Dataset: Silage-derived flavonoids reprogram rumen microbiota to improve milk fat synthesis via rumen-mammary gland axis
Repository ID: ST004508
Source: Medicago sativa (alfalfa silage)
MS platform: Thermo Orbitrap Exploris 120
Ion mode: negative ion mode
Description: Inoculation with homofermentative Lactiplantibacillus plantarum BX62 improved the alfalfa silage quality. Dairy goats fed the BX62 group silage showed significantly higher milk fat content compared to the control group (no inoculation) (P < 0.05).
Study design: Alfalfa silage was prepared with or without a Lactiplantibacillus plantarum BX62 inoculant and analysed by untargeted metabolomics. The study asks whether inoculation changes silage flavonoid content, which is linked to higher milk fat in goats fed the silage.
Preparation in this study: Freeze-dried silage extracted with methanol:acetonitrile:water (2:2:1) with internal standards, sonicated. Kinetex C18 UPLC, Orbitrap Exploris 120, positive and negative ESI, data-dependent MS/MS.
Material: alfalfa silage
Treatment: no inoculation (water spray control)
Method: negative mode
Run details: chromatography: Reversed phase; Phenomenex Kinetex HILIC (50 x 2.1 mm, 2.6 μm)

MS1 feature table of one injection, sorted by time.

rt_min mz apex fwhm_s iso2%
2.69 486.232 1.2e6 6 -
2.69 510.207 1.0e6 4 -
2.69 692.347 7.4e6 3 8
2.69 331.150 6.1e6 5 -
2.69 538.145 3.6e6 4 -
2.70 711.305 2.1e6 3 -
2.70 391.137 1.3e6 5 -
2.71 421.079 7.6e6 4 -
2.71 487.134 7.3e6 9 -
2.71 245.011 5.8e6 9 -
2.71 219.065 2.1e6 3 -
2.71 673.260 1.5e6 2 -
2.71 383.099 1.4e6 11 -
2.71 430.112 1.3e6 2 -
2.71 433.218 1.2e6 6 -
2.71 238.071 1.0e6 6 -
2.71 369.081 5.4e6 6 -
2.71 375.143 4.4e6 2 -
2.71 273.144 2.8e6 4 -
2.71 588.300 2.3e6 2 -
2.71 387.092 1.6e6 4 -
2.71 135.044 1.6e6 6 -
2.71 207.079 1.5e6 5 -
2.71 269.029 1.3e6 6 -
2.71 189.055 1.3e6 3 -
2.71 517.263 1.0e6 2 -
2.72 616.295 7.4e6 3 7
2.72 448.181 6.0e6 3 -
2.72 622.248 5.3e6 3 11
2.72 579.133 3.4e6 3 -
2.72 522.123 3.0e6 4 -
2.72 345.201 2.1e6 3 -
2.72 262.128 1.4e6 6 -
2.72 713.265 9.9e5 4 -
2.72 475.216 4.4e6 3 -
2.72 416.264 1.6e6 2 -
2.72 329.068 1.2e6 2 -
2.72 661.295 1.0e6 2 -
2.72 511.110 9.7e5 4 -
2.73 222.076 4.2e6 4 -
2.73 297.133 3.7e6 5 -
2.73 300.134 3.4e6 3 -
2.73 279.135 3.4e6 3 -
2.73 526.181 2.0e6 5 -
2.73 671.258 1.8e6 4 -
2.73 323.123 1.3e6 3 -
2.73 235.119 1.1e6 3 -
2.73 312.090 1.1e6 5 -
2.74 461.212 7.6e6 6 5
2.74 269.102 4.1e6 3 -
2.74 277.154 2.5e6 3 -
2.74 168.102 2.2e6 8 -
2.74 333.190 2.1e6 4 -
2.74 361.139 1.7e6 3 -
2.74 363.106 1.5e6 4 -
2.74 614.206 1.4e6 4 -
2.74 278.105 1.1e6 7 -
2.74 223.024 8.0e6 5 -
2.74 289.164 3.9e6 20 -
2.74 199.097 3.3e6 7 -
2.74 249.076 1.6e6 3 -
2.74 347.123 1.1e6 5 -
2.75 338.159 3.9e6 3 -
2.75 279.053 2.1e6 9 -
2.75 623.228 1.9e6 2 -
2.75 506.213 1.8e6 3 -
2.75 409.221 1.7e6 2 -
2.75 265.070 3.9e6 5 -
2.75 261.133 3.3e6 5 -
2.75 365.144 2.4e6 4 -
2.75 597.217 1.8e6 3 -
2.75 547.165 1.4e6 3 -
2.75 584.160 1.3e6 4 -
2.75 405.129 1.2e6 6 -
2.75 435.164 1.2e6 3 -
2.75 375.119 1.1e6 5 -
2.75 337.055 9.8e5 5 -
2.76 305.029 8.0e6 5 -
2.76 396.164 3.0e6 3 -
2.76 173.081 2.9e6 9 -
2.76 287.160 1.8e6 5 -
2.76 468.149 1.6e6 3 -
2.76 703.258 1.5e6 3 -
2.76 441.165 1.3e6 3 -
2.76 269.065 1.2e6 5 -
2.76 447.200 1.1e6 2 -
2.77 262.071 3.1e6 5 -
2.77 601.226 1.5e6 3 -
2.77 478.153 1.4e6 5 -
2.77 418.146 9.7e5 3 -
2.77 685.305 2.3e6 5 -
2.77 407.145 1.9e6 6 -
2.77 717.237 1.6e6 3 -
2.77 279.008 1.3e6 5 -
2.77 396.029 1.2e6 4 -
2.77 757.289 1.2e6 5 -
2.77 273.014 1.1e6 7 -
2.77 338.107 1.0e6 3 -
2.77 367.102 1.0e6 8 -
2.78 391.174 8.1e6 4 -
